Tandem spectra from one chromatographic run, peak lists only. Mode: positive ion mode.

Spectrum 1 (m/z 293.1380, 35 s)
VERY STRONG [50-100%]: 164.9198 | STRONG [15-50%]: 224.8751,293.1346 | MEDIUM [4-15%]: 80.9474,166.9151

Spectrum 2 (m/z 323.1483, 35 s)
VERY STRONG [50-100%]: 80.9473,323.1454 | STRONG [15-50%]: 138.9059,196.8640 | MEDIUM [4-15%]: 82.9442,206.8937

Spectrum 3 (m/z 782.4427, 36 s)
VERY STRONG [50-100%]: 254.8228,256.8199 | STRONG [15-50%]: 80.9473,196.8644,198.8614,258.8169,314.7783,316.7750,372.7365,374.7332 | MEDIUM [4-15%]: 82.9443,200.8588,312.7814,370.7397,376.7302,430.6954,432.6921,490.6508

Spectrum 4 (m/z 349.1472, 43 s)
VERY STRONG [50-100%]: 349.1443 | MEDIUM [4-15%]: 217.1038 | WEAK [0-4%]: 53.9788,164.9203,305.1055,317.1099,331.0927,331.1254

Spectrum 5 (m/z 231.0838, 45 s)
VERY STRONG [50-100%]: 231.0831 | WEAK [0-4%]: 75.0214,115.0450,120.9293,140.1406,147.0796,157.1001,171.0789,171.1163,175.0746,185.0945,185.1317,187.0568,189.0899,203.1046,203.1421,213.0893,213.1264

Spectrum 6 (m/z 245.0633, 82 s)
VERY STRONG [50-100%]: 245.0625 | WEAK [0-4%]: 144.0650,156.0719,185.0746,185.0941,187.0570,199.1118,203.0821,203.1035,217.0988,227.1055

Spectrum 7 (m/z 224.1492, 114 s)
VERY STRONG [50-100%]: 206.0799 | STRONG [15-50%]: 178.0857,196.0605,196.0958,206.0441,206.1157 | MEDIUM [4-15%]: 150.0910,164.0696,164.1069,178.0498,178.1223,180.0651,180.1007,188.1073,196.0760,206.1534

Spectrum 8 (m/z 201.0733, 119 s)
VERY STRONG [50-100%]: 201.0736 | MEDIUM [4-15%]: 177.0694 | WEAK [0-4%]: 145.0637,145.1000,155.0851,159.0792,173.0590,173.0954,176.0608,183.0789,195.0796

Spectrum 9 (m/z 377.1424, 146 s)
VERY STRONG [50-100%]: 377.1396 | STRONG [15-50%]: 231.0832 | MEDIUM [4-15%]: 359.1227 | WEAK [0-4%]: 271.0727,299.0652,313.1123,319.0991,331.1266,341.1086,349.1395,359.0835,359.1593

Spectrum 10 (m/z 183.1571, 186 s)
VERY STRONG [50-100%]: 165.1461 | MEDIUM [4-15%]: 183.1571

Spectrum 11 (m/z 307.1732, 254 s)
VERY STRONG [50-100%]: 185.1359,307.1723 | MEDIUM [4-15%]: 186.1392

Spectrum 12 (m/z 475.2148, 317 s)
VERY STRONG [50-100%]: 253.1421,275.1084,319.1364,429.1903,457.1819 | STRONG [15-50%]: 85.0277,137.0949,151.0743,177.0896,187.1095,189.0890,203.1048,267.1357,323.1619,369.1647,393.1635,411.1746,439.1717

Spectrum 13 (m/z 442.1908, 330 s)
VERY STRONG [50-100%]: 424.1793 | MEDIUM [4-15%]: 388.2030,442.1853

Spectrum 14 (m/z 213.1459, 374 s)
VERY STRONG [50-100%]: 213.1451 | WEAK [0-4%]: 157.1009,185.0954,185.1320

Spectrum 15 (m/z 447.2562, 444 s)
VERY STRONG [50-100%]: 107.0848,119.0851,135.0803,137.0955,151.0748,163.1112,165.0906,167.1053,173.0957,175.1115,187.0742,199.1111,231.1387,319.2815,365.2073,389.2487,429.2231,431.9965

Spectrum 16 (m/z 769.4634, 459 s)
VERY STRONG [50-100%]: 769.4609 | STRONG [15-50%]: 709.4395,710.4421 | MEDIUM [4-15%]: 691.4255,692.4361,751.4512 | WEAK [0-4%]: 673.4106

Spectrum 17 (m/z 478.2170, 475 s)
VERY STRONG [50-100%]: 112.1114 | STRONG [15-50%]: 350.3037 | MEDIUM [4-15%]: 238.2157,332.2929,478.2141

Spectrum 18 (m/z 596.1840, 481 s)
VERY STRONG [50-100%]: 309.2413 | STRONG [15-50%]: 217.1942,235.2049,327.2517 | MEDIUM [4-15%]: 62.0597,95.0850,113.0955,155.0096,216.0623,271.2254,278.2467,455.1643

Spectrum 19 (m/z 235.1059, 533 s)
VERY STRONG [50-100%]: 235.1055 | STRONG [15-50%]: 111.0532,151.0386 | WEAK [0-4%]: 152.0418

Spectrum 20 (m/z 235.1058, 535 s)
VERY STRONG [50-100%]: 235.1055 | STRONG [15-50%]: 111.0532,151.0386

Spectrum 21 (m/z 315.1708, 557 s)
VERY STRONG [50-100%]: 154.1082,170.0853,315.1704 | MEDIUM [4-15%]: 155.1118,171.0889,186.1645 | WEAK [0-4%]: 114.9610,153.1020

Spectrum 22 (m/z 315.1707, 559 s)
VERY STRONG [50-100%]: 170.0851,315.1700 | STRONG [15-50%]: 154.1080 | WEAK [0-4%]: 153.1018,186.1643

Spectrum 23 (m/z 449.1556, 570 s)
VERY STRONG [50-100%]: 421.1330,426.1383,444.1489 | STRONG [15-50%]: 403.1222 | MEDIUM [4-15%]: 155.0101,313.2723,383.0943,408.1268,449.1531

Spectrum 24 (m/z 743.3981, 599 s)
VERY STRONG [50-100%]: 743.3940 | WEAK [0-4%]: 104.1068,333.1668,433.2165,434.2221,643.3057,687.3303,688.3369,689.3318

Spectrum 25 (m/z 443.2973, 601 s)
VERY STRONG [50-100%]: 275.1093,385.2913

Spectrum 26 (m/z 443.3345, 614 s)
VERY STRONG [50-100%]: 443.3327 | WEAK [0-4%]: 142.9380

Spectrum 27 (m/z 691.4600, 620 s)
VERY STRONG [50-100%]: 691.4583 | MEDIUM [4-15%]: 109.1003,149.0964,154.9645,184.0739,360.9762,399.6697,482.0052,550.4890 | WEAK [0-4%]: 121.1007,196.8636,216.9379,310.3489,421.8942,436.2953,505.3366

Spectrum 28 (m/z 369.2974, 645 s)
VERY STRONG [50-100%]: 369.2963 | WEAK [0-4%]: 324.3251

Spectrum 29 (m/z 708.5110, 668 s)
VERY STRONG [50-100%]: 495.2640,551.3263 | STRONG [15-50%]: 607.3882 | MEDIUM [4-15%]: 439.2024,497.2695,553.3337

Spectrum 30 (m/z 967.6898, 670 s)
VERY STRONG [50-100%]: 967.6866 | WEAK [0-4%]: 84.0428,135.9452,169.8983,172.8139,209.2178,237.9905,245.9572,409.0131,557.6519,604.3657,659.3927,690.8036,851.3101,907.5729

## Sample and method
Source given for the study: environmental samples
MS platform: LTQ Orbitrap Elite
Study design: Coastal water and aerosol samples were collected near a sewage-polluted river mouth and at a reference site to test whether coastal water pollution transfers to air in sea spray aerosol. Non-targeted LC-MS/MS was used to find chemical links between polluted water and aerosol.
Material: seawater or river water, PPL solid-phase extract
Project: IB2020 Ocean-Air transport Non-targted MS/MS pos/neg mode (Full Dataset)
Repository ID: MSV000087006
